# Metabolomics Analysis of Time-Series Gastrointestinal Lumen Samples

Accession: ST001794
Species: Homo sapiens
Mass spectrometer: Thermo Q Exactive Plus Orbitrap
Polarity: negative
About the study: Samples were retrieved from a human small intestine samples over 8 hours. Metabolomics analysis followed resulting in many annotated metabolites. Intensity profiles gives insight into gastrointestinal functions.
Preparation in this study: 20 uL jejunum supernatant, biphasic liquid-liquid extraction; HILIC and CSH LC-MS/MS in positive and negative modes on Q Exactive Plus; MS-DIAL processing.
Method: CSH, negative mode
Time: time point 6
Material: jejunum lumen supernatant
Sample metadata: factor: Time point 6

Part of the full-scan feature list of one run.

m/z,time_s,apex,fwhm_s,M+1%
322.8932,404,9.4e4,2,-
310.9010,404,1.5e5,5,-
381.0079,404,1.2e5,3,-
135.0342,405,2.5e5,10,-
213.0889,405,2.0e5,6,-
137.0259,405,1.1e5,6,-
211.2222,405,7.8e4,6,-
688.5630,405,9.7e4,5,-
358.9449,406,1.4e5,3,-
213.0194,406,1.5e5,8,-
218.9625,406,1.1e5,6,-
135.0341,407,2.4e5,2,-
276.9420,407,1.1e5,8,-
215.0811,408,1.1e5,4,-
135.0341,409,2.5e5,3,-
311.1676,409,1.8e5,3,-
325.1831,409,1.6e5,5,-
212.0959,410,2.5e5,5,-
619.4600,410,1.4e5,3,-
137.0259,410,1.2e5,3,-
491.3577,410,6.3e5,6,38
481.3287,410,5.0e5,6,33
393.2829,410,2.5e5,14,20
344.1343,410,2.2e5,3,-
334.1055,410,1.5e5,4,-
450.3137,410,6.3e4,7,-
132.3650,411,4.4e5,4,-
577.4129,411,2.6e5,2,-
298.1289,411,2.3e5,5,-
132.3682,411,2.2e5,4,-
439.2821,411,1.7e5,7,-
132.6160,411,1.5e5,4,-
171.1376,411,1.5e5,11,-
240.9445,411,1.1e5,9,-
445.3522,411,6.8e4,6,-
226.0534,411,6.4e4,3,-
370.2422,411,1.3e5,3,-
132.6189,411,7.1e4,2,-
142.0394,411,6.7e4,17,-
465.3237,411,6.2e4,4,-
116.9269,412,1.6e5,3,-
281.2476,412,1.4e5,7,-
146.0232,412,1.2e5,5,-
379.2672,412,6.6e4,7,-
139.0054,412,4.0e5,8,-
449.3111,412,2.9e5,6,-
115.9191,412,1.5e5,3,-
316.1031,412,1.4e5,6,-
508.3479,412,1.2e5,5,-
212.0515,413,3.0e5,6,-
507.3733,413,1.4e5,3,-
212.0994,413,3.1e5,8,-
469.2642,413,2.3e5,7,-
902.6920,413,2.1e5,4,-
213.0151,413,8.7e4,29,-
135.0342,414,2.6e5,5,-
344.9781,414,1.2e5,4,-
287.9935,414,9.8e4,8,-
414.8859,414,1.1e5,1,-
878.6472,415,2.8e5,4,55
374.8935,415,6.4e4,10,-
842.6708,415,2.8e5,5,-
196.0237,415,1.0e5,16,-
262.0202,416,1.9e5,6,-
227.2006,416,1.0e5,25,-
213.1319,416,1.4e5,2,-
288.9077,417,1.7e5,10,-
336.9629,417,1.2e5,8,-
325.1833,417,1.7e5,7,-
215.0813,417,1.5e5,4,-
394.2617,417,1.3e5,2,-
658.5661,417,3.6e5,4,42
212.0958,417,2.8e5,7,-
156.9418,417,1.3e5,7,-
507.5128,417,1.1e5,2,-
634.5216,418,3.1e5,4,41
292.8905,418,1.9e5,5,-
226.0536,418,1.1e5,9,-
135.0342,418,2.3e5,5,-
256.0819,418,1.0e5,2,-
148.1116,419,1.5e5,5,-
269.2479,419,1.1e5,5,-
129.0905,419,6.6e4,35,-
213.0201,419,1.7e5,21,-
213.0883,420,1.6e5,2,-
418.9116,420,1.1e5,5,-
486.8985,420,1.0e5,7,-
387.0250,421,1.7e5,3,-
527.4453,421,1.1e5,3,-
286.9109,421,2.9e5,58,-
213.1326,421,1.5e5,5,-
135.0343,422,2.3e5,5,-
291.0429,423,1.1e5,7,-
212.0959,424,3.1e5,11,-
212.0481,424,2.4e5,7,-
213.0218,424,1.4e5,5,-
440.9966,424,1.2e5,4,-
297.9966,424,1.5e5,3,-
276.9420,424,1.2e5,5,-
215.0805,424,8.2e4,7,-
628.5425,424,1.5e5,2,-
227.2007,424,1.0e5,6,-
212.9263,425,3.3e5,8,-
382.9141,425,9.8e4,13,-
211.2264,426,2.6e5,8,-
215.0808,426,8.6e4,6,-
114.9347,426,6.4e4,32,-
370.8673,427,1.1e5,5,-
256.0817,427,6.5e4,10,-
359.1520,427,6.2e4,11,-
214.1272,427,6.3e4,7,-
434.3373,428,1.1e5,19,-
412.9164,428,1.0e5,4,-
240.9446,428,9.0e4,9,-
445.3526,428,6.2e4,6,-
214.0647,429,1.4e5,2,-
156.9418,429,1.6e5,2,-
269.0876,429,9.7e4,4,-
115.9191,430,1.4e5,2,-
507.3730,430,1.1e5,4,-
426.9808,430,1.0e5,8,-
445.2201,430,2.2e5,19,-
135.0342,431,2.3e5,6,-
212.0473,431,1.4e5,4,-
242.9844,431,1.1e5,4,-
119.0235,431,6.4e4,18,-
330.9988,431,1.5e5,1,-
334.1055,431,1.0e5,4,-
374.8935,432,1.0e5,18,-
218.9624,433,1.0e5,7,-
213.0144,433,7.7e4,13,-
391.2722,433,8.4e4,34,-
135.0342,434,2.5e5,8,-
212.0992,434,2.3e5,3,-
213.1360,434,1.6e5,3,-
226.0536,435,1.0e5,5,-
396.9293,435,1.5e5,5,-
137.0260,436,1.2e5,5,-
440.9480,436,9.9e4,4,-
404.8960,436,1.2e5,6,-
391.2762,437,8.2e4,4,-
212.0366,437,9.8e4,5,-
233.9230,438,1.8e5,2,-
118.9679,438,1.0e5,5,-
627.5583,438,1.6e5,5,-
212.0515,439,2.6e5,3,-
418.9114,439,1.2e5,5,-
393.2941,439,1.7e5,5,-
227.2006,439,1.1e5,7,-
651.6033,439,6.5e4,4,-
281.2478,440,1.3e5,4,-
212.0481,440,1.8e5,8,-
213.0226,441,1.4e5,7,-
215.0808,442,9.9e4,2,-
211.2263,442,3.3e5,3,-
146.9644,442,1.1e5,4,-
135.0342,442,2.5e5,4,-
316.1030,442,1.3e5,3,-
447.2166,442,1.1e5,6,-
578.4150,442,6.5e4,4,-
409.2433,442,6.2e4,7,-
212.0994,443,1.8e5,4,-
218.9624,443,1.1e5,4,-
508.3478,444,1.0e5,7,-
717.5980,444,1.3e5,1,-
211.2257,444,2.7e5,1,-
135.0342,444,2.4e5,4,-
716.5947,445,2.3e5,5,-
137.0260,445,1.3e5,3,-
212.0483,445,1.6e5,5,-
126.0908,445,1.0e5,6,-
121.0279,446,1.2e5,2,-
227.2007,446,1.1e5,7,-
334.1057,446,1.1e5,3,-
213.1324,447,1.4e5,9,-
215.0809,447,7.3e4,5,-
452.4538,447,1.1e5,3,-
213.0889,447,1.8e5,7,-
212.1027,448,1.6e5,2,-
426.9806,448,1.1e5,3,-
138.0181,448,6.7e4,10,-
256.0820,448,6.4e4,8,-
451.4507,449,3.6e5,4,-
300.9110,449,1.2e5,2,-
140.9849,449,1.4e5,9,-
215.0813,449,1.1e5,3,-
135.0340,450,2.5e5,3,-
276.9420,450,1.3e5,2,-
412.9167,450,1.2e5,2,-
311.1676,450,1.8e5,6,-
199.1693,450,1.3e5,1,-
316.9829,450,1.2e5,3,-
316.1030,450,1.2e5,3,-
119.0235,450,6.6e4,16,-
137.0259,451,1.3e5,4,-
188.9702,451,1.0e5,4,-
440.9477,452,6.8e4,14,-
135.0343,453,2.3e5,7,-
577.4129,453,1.5e5,10,-
557.4925,453,1.4e5,4,-
